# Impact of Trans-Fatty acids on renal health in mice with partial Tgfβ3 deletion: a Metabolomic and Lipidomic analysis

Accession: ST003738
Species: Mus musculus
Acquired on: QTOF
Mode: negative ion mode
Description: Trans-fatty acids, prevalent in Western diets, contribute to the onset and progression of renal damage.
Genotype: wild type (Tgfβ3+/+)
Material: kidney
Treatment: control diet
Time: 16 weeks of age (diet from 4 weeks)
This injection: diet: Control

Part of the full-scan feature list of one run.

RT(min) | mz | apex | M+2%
26.02 | 416.848 | 8.9e2 | -
26.04 | 178.993 | 1.4e3 | -
26.04 | 248.886 | 1.0e3 | -
26.04 | 1040.941 | 9.2e2 | -
26.06 | 666.837 | 8.8e2 | -
26.07 | 191.931 | 1.2e3 | -
26.12 | 303.914 | 9.7e2 | -
26.16 | 172.869 | 1.6e3 | -
26.16 | 148.950 | 1.1e3 | -
26.17 | 180.901 | 3.0e3 | -
26.17 | 162.933 | 1.1e3 | -
26.17 | 305.868 | 9.7e2 | -
26.19 | 924.940 | 9.4e2 | -
26.19 | 355.028 | 9.3e2 | -
26.19 | 297.901 | 9.3e2 | -
26.21 | 188.943 | 1.7e3 | -
26.21 | 213.916 | 1.3e3 | -
26.21 | 328.955 | 1.1e3 | -
26.21 | 606.038 | 9.6e2 | -
26.21 | 374.955 | 9.1e2 | -
26.21 | 339.876 | 8.8e2 | -
26.22 | 385.980 | 1.4e3 | -
26.22 | 790.957 | 9.5e2 | -
26.24 | 375.951 | 1.2e3 | -
26.24 | 351.907 | 9.4e2 | -
26.26 | 308.859 | 9.7e2 | -
26.26 | 248.882 | 9.4e2 | -
26.26 | 295.990 | 9.2e2 | -
26.26 | 489.825 | 9.0e2 | -
26.27 | 336.868 | 1.4e3 | -
26.27 | 166.866 | 9.9e2 | -
26.29 | 392.880 | 9.6e2 | -
26.31 | 173.909 | 1.4e3 | -
26.31 | 321.893 | 1.1e3 | -
26.31 | 350.860 | 9.8e2 | -
26.31 | 147.893 | 9.6e2 | -
26.32 | 188.947 | 1.8e3 | -
26.32 | 306.912 | 1.5e3 | -
26.32 | 398.885 | 1.4e3 | -
26.32 | 464.877 | 1.0e3 | -
26.32 | 290.935 | 1.0e3 | -
26.32 | 164.837 | 9.2e2 | -
26.32 | 178.911 | 9.1e2 | -
26.32 | 201.893 | 8.8e2 | -
26.34 | 376.927 | 1.3e3 | -
26.34 | 128.997 | 1.0e3 | -
26.36 | 522.966 | 1.0e3 | -
26.36 | 219.931 | 1.0e3 | -
26.36 | 233.944 | 9.7e2 | -
26.37 | 393.172 | 1.4e3 | -
26.37 | 178.977 | 1.3e3 | -
26.37 | 1049.935 | 1.1e3 | -
26.39 | 236.927 | 9.8e2 | -
26.39 | 445.832 | 8.8e2 | -
26.41 | 995.938 | 2.2e3 | -
26.41 | 191.931 | 1.2e3 | -
26.41 | 139.007 | 1.0e3 | -
26.41 | 233.930 | 9.1e2 | -
26.41 | 397.228 | 8.9e2 | -
26.42 | 122.931 | 1.9e3 | -
26.42 | 974.935 | 9.6e2 | -
26.42 | 250.941 | 9.0e2 | -
26.44 | 148.951 | 1.2e3 | -
26.44 | 628.964 | 1.2e3 | -
26.44 | 181.992 | 1.0e3 | -
26.44 | 340.204 | 9.4e2 | -
26.44 | 728.957 | 8.8e2 | -
26.46 | 458.862 | 1.1e3 | -
26.46 | 303.882 | 1.1e3 | -
26.46 | 170.912 | 1.1e3 | -
26.46 | 113.942 | 8.9e2 | -
26.47 | 250.982 | 9.3e2 | -
26.49 | 150.961 | 1.2e3 | -
26.49 | 578.968 | 1.1e3 | -
26.49 | 524.843 | 1.0e3 | -
26.49 | 134.961 | 9.9e2 | -
26.51 | 140.995 | 9.2e2 | -
26.51 | 471.838 | 9.0e2 | -
26.52 | 86.977 | 1.7e3 | -
26.52 | 188.933 | 1.4e3 | -
26.54 | 97.946 | 1.0e3 | -
26.54 | 297.902 | 1.0e3 | -
26.54 | 598.852 | 9.6e2 | -
26.56 | 324.887 | 1.8e3 | -
26.56 | 666.836 | 1.0e3 | -
26.56 | 355.029 | 9.5e2 | -
26.56 | 680.057 | 9.2e2 | -
26.56 | 740.960 | 9.0e2 | -
26.57 | 131.996 | 1.1e3 | -
26.57 | 678.961 | 9.2e2 | -
26.59 | 118.897 | 1.1e3 | -
26.59 | 221.025 | 1.0e3 | -
26.59 | 500.976 | 1.0e3 | -
26.59 | 339.988 | 9.2e2 | -
26.61 | 129.867 | 2.3e3 | -
26.61 | 105.014 | 1.4e3 | -
26.62 | 254.935 | 1.6e3 | -
26.62 | 207.920 | 1.3e3 | -
26.62 | 278.909 | 9.7e2 | -
26.62 | 233.943 | 9.2e2 | -
